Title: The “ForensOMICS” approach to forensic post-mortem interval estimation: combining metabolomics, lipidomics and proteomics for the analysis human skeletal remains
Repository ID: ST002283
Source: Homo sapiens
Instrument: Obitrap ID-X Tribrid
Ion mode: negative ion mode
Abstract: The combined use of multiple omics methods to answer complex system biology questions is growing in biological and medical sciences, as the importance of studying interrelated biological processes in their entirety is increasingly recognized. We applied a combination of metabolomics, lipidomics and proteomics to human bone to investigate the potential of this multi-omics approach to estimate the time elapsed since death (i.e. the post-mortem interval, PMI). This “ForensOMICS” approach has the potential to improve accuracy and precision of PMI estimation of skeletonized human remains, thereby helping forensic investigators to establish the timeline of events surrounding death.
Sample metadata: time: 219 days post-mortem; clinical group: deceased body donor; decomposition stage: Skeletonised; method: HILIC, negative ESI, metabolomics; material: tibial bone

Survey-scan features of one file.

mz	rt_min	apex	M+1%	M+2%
671.630	10.12	3.1e4	-	-
530.865	10.12	2.7e4	-	-
736.643	10.13	1.0e5	52	-
974.662	10.13	3.8e4	-	-
820.608	10.13	3.1e4	74	-
685.340	10.13	2.7e4	-	-
726.617	10.13	8.1e4	-	-
751.654	10.13	8.1e4	40	-
723.623	10.13	7.5e4	33	-
699.608	10.13	4.0e4	-	-
666.635	10.13	3.7e4	-	-
770.601	10.13	3.6e4	-	-
886.708	10.13	3.6e4	-	-
529.508	10.14	7.3e4	-	-
746.563	10.14	3.1e4	-	-
848.618	10.15	4.1e4	87	-
748.563	10.15	2.9e4	-	-
1033.788	10.16	6.2e4	84	-
774.622	10.16	4.3e4	-	-
714.841	10.16	2.9e4	-	-
904.603	10.16	2.7e4	-	-
810.641	10.17	1.1e5	53	-
727.619	10.17	1.0e5	-	-
778.615	10.17	9.4e4	49	-
664.622	10.17	6.8e4	48	-
931.615	10.17	4.2e4	-	-
754.654	10.18	1.1e5	49	20
744.625	10.18	7.5e4	48	29
759.644	10.19	6.5e4	47	-
861.693	10.19	4.2e4	-	-
856.631	10.19	2.9e4	-	-
748.604	10.20	1.5e5	52	-
794.595	10.20	1.1e5	-	-
728.620	10.20	8.1e4	-	-
900.712	10.20	4.7e4	-	-
719.628	10.20	4.3e4	-	-
870.728	10.20	3.7e4	69	-
868.591	10.20	2.9e4	-	-
684.604	10.21	1.5e5	-	-
686.605	10.21	6.1e4	60	-
921.597	10.21	5.5e4	-	-
762.618	10.21	4.8e4	-	-
908.641	10.21	3.0e4	-	-
560.884	10.21	2.9e4	-	-
812.695	10.22	5.2e4	-	-
824.614	10.22	4.5e4	-	-
802.666	10.22	3.0e4	-	-
458.861	10.22	2.9e4	-	-
901.715	10.23	2.8e4	-	-
685.607	10.24	8.9e4	-	-
882.755	10.24	5.7e4	61	-
804.588	10.24	3.3e4	-	-
755.460	10.27	1.5e5	-	-
786.677	10.27	5.2e4	52	-
736.604	10.27	3.3e4	-	-
754.632	10.27	3.2e4	-	-
1051.792	10.28	3.6e4	60	65
757.460	10.29	5.4e4	-	-
1147.804	10.29	4.0e4	76	-
902.574	10.30	4.1e4	-	-
796.700	10.30	3.6e4	-	-
719.566	10.31	5.9e4	56	-
782.685	10.31	5.6e4	-	-
1130.853	10.31	2.8e4	73	-
772.654	10.32	4.3e4	-	-
797.704	10.32	3.0e4	-	-
642.834	10.32	2.9e4	-	-
1092.846	10.32	2.9e4	-	-
884.715	10.33	2.9e4	-	-
377.242	10.34	3.1e4	-	-
783.688	10.34	2.8e4	-	-
890.732	10.35	4.2e4	75	-
935.731	10.36	8.1e4	-	-
686.651	10.36	5.1e4	-	-
708.648	10.36	4.2e4	59	-
925.701	10.36	3.6e4	82	-
505.497	10.37	6.1e4	43	-
906.700	10.37	3.0e4	76	-
660.636	10.39	1.5e5	25	-
883.598	10.39	4.6e4	-	-
870.725	10.39	3.4e4	-	-
702.613	10.40	1.3e5	47	40
682.633	10.40	1.2e5	47	11
737.639	10.40	6.7e4	44	-
672.604	10.40	6.4e4	-	-
882.677	10.40	2.8e4	56	-
845.699	10.41	1.4e5	78	29
685.647	10.41	1.1e5	-	-
712.643	10.41	1.1e5	59	18
607.601	10.41	9.2e4	37	-
936.726	10.41	4.7e4	75	-
716.629	10.42	1.1e5	57	48
930.612	10.42	5.8e4	-	-
711.662	10.42	4.5e4	-	-
879.553	10.42	4.0e4	-	-
743.649	10.42	2.9e4	-	-
824.657	10.43	1.2e5	48	19
773.659	10.43	7.2e4	-	-
710.661	10.43	5.3e4	-	-
806.718	10.43	4.4e4	-	-
